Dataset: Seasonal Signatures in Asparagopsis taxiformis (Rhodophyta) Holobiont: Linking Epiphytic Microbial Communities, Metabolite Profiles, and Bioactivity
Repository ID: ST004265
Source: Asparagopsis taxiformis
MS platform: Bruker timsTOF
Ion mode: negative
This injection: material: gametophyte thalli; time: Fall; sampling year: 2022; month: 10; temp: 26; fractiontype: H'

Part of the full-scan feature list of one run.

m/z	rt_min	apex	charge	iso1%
429.131	6.53	1.5e3	-	-
185.155	6.55	1.8e3	-	-
271.228	6.56	2.3e3	-	-
257.155	6.56	2.0e3	-	-
539.032	6.56	1.9e3	-	-
789.039	6.56	1.6e3	-	-
403.177	6.58	1.5e3	-	-
431.171	6.64	3.7e3	-	-
544.967	6.64	3.5e3	-	-
513.078	6.64	3.3e3	-	-
371.073	6.64	2.8e3	-	-
115.040	6.64	2.3e3	-	-
385.166	6.64	2.0e3	-	-
323.169	6.67	1.9e3	-	-
214.835	6.67	1.6e3	-	-
457.125	6.67	1.5e3	-	-
351.161	6.69	2.6e3	-	-
144.965	6.69	1.4e3	-	-
631.198	6.71	2.5e3	-	-
350.234	6.71	2.4e3	-	-
255.233	6.71	1.2e3	-	-
609.089	6.71	1.2e3	-	-
222.916	6.71	1.1e3	-	-
716.464	6.73	2.2e3	-	-
701.025	6.75	2.7e3	-	-
633.133	6.75	2.2e3	-	-
406.933	6.75	2.0e3	-	-
543.281	6.75	1.8e3	-	-
483.260	6.76	2.5e3	-	-
655.036	6.76	1.6e3	-	-
418.742	6.78	2.4e3	-	-
269.213	6.78	2.4e3	-	-
416.744	6.78	2.1e3	-	-
166.898	6.78	1.4e3	-	-
653.038	6.82	1.4e3	-	-
556.674	6.84	2.4e3	-	-
317.212	6.84	1.5e3	-	-
288.779	6.84	1.3e3	-	-
744.973	6.86	1.9e3	-	-
679.081	6.86	1.9e3	-	-
677.083	6.86	1.8e3	-	-
383.187	6.88	3.3e3	-	-
409.167	6.90	2.4e3	-	-
433.260	6.90	2.3e3	-	-
615.338	6.90	2.0e3	-	-
673.357	6.90	1.8e3	-	-
675.359	6.90	1.7e3	-	-
791.056	6.90	1.4e3	-	-
447.180	6.92	2.7e3	-	-
407.187	6.92	2.3e3	-	-
827.136	6.92	1.8e3	-	-
537.113	6.92	1.6e3	-	-
475.078	6.94	2.3e3	-	-
565.360	6.94	2.3e3	-	-
603.785	6.97	2.3e3	-	-
318.219	6.97	1.6e3	-	-
545.297	6.99	3.7e3	-	-
703.219	7.01	1.8e3	-	-
515.783	7.01	1.8e3	-	-
293.213	7.03	1.6e3	-	-
450.959	7.05	3.3e3	-	-
471.757	7.05	1.4e3	-	-
483.273	7.10	3.8e3	-	-
599.249	7.10	3.5e3	-	-
705.154	7.10	1.9e3	-	-
839.137	7.12	3.3e3	-	-
384.877	7.12	3.2e3	-	-
591.339	7.12	3.1e3	-	-
382.879	7.12	3.1e3	-	-
274.181	7.12	2.2e3	-	-
645.134	7.12	1.9e3	-	-
703.199	7.12	1.5e3	-	-
134.895	7.15	2.2e3	-	-
659.230	7.15	1.7e3	-	-
114.934	7.17	1.3e3	-	-
397.226	7.19	3.6e3	-	-
563.308	7.19	3.1e3	-	-
359.262	7.19	1.4e3	-	-
235.134	7.21	2.1e3	-	-
808.902	7.21	1.5e3	-	-
951.018	7.23	1.6e3	-	-
343.192	7.25	2.4e3	-	-
547.312	7.28	3.2e3	-	-
653.322	7.32	2.0e3	-	-
140.978	7.32	1.7e3	-	-
383.245	7.33	2.0e3	-	-
707.170	7.35	3.1e3	-	-
709.170	7.35	1.3e3	-	-
879.064	7.37	2.0e3	-	-
881.062	7.37	1.2e3	-	-
647.149	7.39	2.9e3	-	-
533.334	7.39	1.3e3	-	-
775.061	7.39	1.1e3	-	-
529.798	7.40	1.6e3	-	-
606.999	7.40	1.5e3	-	-
499.268	7.47	3.7e3	-	-
591.205	7.47	2.5e3	-	-
253.093	7.47	2.4e3	-	-
507.256	7.47	2.3e3	-	-
841.151	7.47	1.5e3	-	-
